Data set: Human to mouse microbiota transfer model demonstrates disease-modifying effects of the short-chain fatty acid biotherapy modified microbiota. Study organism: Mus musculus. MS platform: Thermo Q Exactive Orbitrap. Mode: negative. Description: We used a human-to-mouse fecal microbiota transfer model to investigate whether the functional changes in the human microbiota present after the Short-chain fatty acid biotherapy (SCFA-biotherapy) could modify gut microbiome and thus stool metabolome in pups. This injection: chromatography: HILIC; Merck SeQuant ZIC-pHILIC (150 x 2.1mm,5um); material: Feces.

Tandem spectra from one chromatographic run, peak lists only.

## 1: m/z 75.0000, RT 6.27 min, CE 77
75.0085	100

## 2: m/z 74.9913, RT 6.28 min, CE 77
75.0085	100

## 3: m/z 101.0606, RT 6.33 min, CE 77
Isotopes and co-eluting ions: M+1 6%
101.0607	100
56.9954	54
60.9927	39
71.0110	1
92.0658	1

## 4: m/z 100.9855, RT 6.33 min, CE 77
56.9954	100
60.9927	75
71.0112	2
100.9855	2

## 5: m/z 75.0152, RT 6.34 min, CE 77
56.7842	100
72.3442	97
64.0181	94
70.0539	91
53.8431	86
58.2653	77

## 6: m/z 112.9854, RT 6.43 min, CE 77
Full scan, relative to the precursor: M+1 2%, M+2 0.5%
68.9954	100
112.9855	4

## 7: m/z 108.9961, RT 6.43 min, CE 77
76.9698	100
94.9805	71
108.9962	25
60.9747	13
91.0189	6
77.9694	6
75.9618	5
107.0376	4
95.9799	3
81.0344	3

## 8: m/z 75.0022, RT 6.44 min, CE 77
61.4386	100
53.1138	89

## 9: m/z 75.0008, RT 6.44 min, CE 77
75.0085	100

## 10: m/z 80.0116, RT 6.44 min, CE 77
61.9881	100
63.9621	51

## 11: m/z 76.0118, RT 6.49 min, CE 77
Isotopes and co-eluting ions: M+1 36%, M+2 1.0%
64.0731	100
64.7222	92
57.4345	90

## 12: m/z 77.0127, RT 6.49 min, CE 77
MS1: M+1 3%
77.0126	100
59.9671	31
52.0574	10
53.7326	10

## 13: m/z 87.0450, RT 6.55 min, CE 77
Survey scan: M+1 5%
87.0450	100
85.9995	3
87.0086	1

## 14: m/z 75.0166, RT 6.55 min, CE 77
64.6121	100
61.9030	90
70.8777	89
69.1414	89
65.5906	85
50.9287	74

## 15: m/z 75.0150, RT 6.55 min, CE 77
75.0085	100

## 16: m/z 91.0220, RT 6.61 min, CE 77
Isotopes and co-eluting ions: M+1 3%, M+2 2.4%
74.9905	100
75.9620	45
59.9669	35
91.0220	27
65.0142	9
59.0134	8
60.9748	6
75.9900	4
76.9616	3

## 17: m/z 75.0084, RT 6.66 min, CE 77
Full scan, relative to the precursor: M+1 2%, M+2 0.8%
75.0085	100
54.5910	2
52.9895	2
51.8467	2
50.0880	2

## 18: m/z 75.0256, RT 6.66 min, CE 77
75.0085	100

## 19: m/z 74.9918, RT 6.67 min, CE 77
75.0085	100

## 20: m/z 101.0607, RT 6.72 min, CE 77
101.0607	100
56.9954	73
60.9927	51

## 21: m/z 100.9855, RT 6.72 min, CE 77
56.9954	100
60.9927	67
100.9855	2
61.9880	2

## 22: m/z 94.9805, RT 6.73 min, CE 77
76.9698	100
94.9805	70
77.9694	5
75.9620	4
59.9669	2

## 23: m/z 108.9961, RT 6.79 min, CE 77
76.9698	100
94.9805	69
108.9961	27
60.9748	14
77.9693	7
75.9619	6
95.9800	4
91.0187	4
67.0299	4
81.0343	4
107.0377	3
65.0030	3
59.9669	2

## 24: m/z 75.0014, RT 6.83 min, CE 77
75.0085	100

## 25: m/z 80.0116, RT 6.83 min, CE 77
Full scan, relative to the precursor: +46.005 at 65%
63.9620	100
65.0140	86
61.9877	85
74.0023	70

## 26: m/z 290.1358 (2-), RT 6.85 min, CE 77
290.1359	100
79.9571	89
96.9599	64
519.2792	56
80.9650	53
343.1226	22
125.0244	19
520.2830	19
281.1308	16
69.0343	15
95.9523	15
61.9880	15
59.0134	14
97.0293	13
124.0401	12
85.0293	12
124.0163	10
94.0295	10
109.0293	9
87.0085	9
158.0821	9
123.0449	8
521.2740	8
83.0500	8
112.0401	7
115.0397	7
71.0136	7
139.0396	7
92.0630	6
252.1282	6
113.0246	6
151.0397	6
154.0509	6
103.0400	6
73.0294	5
67.0185	5

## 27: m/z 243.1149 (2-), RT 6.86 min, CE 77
96.9600	100
243.1144	57
79.9572	34
95.9521	15
345.1383	13
59.0135	13
87.0087	12
225.1132	12
80.9650	8
71.0498	7
389.2673	6
85.0292	6
207.1022	6
99.0084	6
130.0871	6
181.1229	5
83.0499	5
127.0395	5
92.0655	4
397.2048	4
199.1330	4
73.0291	4
71.0134	4
69.0343	4
343.1213	3
98.9556	3
87.0449	3
98.0244	3
124.0400	3
94.0297	3
57.0341	3
99.0450	3
126.0389	3
97.0658	3
97.0291	3
108.0452	3

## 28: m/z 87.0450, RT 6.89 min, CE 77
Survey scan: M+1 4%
87.0450	100
85.9994	3

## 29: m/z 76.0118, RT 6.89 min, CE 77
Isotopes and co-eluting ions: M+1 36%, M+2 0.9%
75.0085	100
76.0117	4

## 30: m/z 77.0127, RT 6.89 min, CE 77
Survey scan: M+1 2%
77.0128	100
55.1822	12
72.9902	11
65.7394	11
50.4118	10

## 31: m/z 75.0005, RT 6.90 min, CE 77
62.5395	100

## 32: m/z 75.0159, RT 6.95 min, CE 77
75.0085	100

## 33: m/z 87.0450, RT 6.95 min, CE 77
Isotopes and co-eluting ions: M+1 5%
87.0450	100
77.8963	1

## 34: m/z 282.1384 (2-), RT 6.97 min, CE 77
282.1383	100
437.2360	81
79.9571	57
95.9522	41
96.9599	38
438.2396	24
110.0247	24
220.0613	22
435.2210	14
94.0297	9
109.0170	9
505.2585	9
439.2375	8
303.1275	7
283.6472	7
80.9651	6
436.2249	5
506.2594	4
259.1352	3
221.0643	3
268.0378	3
85.0293	3
116.0714	3
519.2759	3
66.0343	2
123.0447	2
73.0291	2
126.0669	2
124.0401	2
301.1120	2
315.1259	2
125.0244	2
92.0650	2
83.0498	2
139.0398	2
81.9528	2

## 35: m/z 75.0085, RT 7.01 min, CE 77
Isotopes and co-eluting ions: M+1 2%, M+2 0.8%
75.0085	100

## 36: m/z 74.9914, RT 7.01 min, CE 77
75.0085	100

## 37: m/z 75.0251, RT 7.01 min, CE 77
75.0085	100

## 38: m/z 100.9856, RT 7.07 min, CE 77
56.9954	100
60.9927	72
71.0111	3
100.9856	2

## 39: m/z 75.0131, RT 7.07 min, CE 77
55.7938	100
51.7986	70
51.7120	70

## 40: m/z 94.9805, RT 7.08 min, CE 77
76.9698	100
94.9805	73
77.9694	6
75.9620	4
59.9669	2
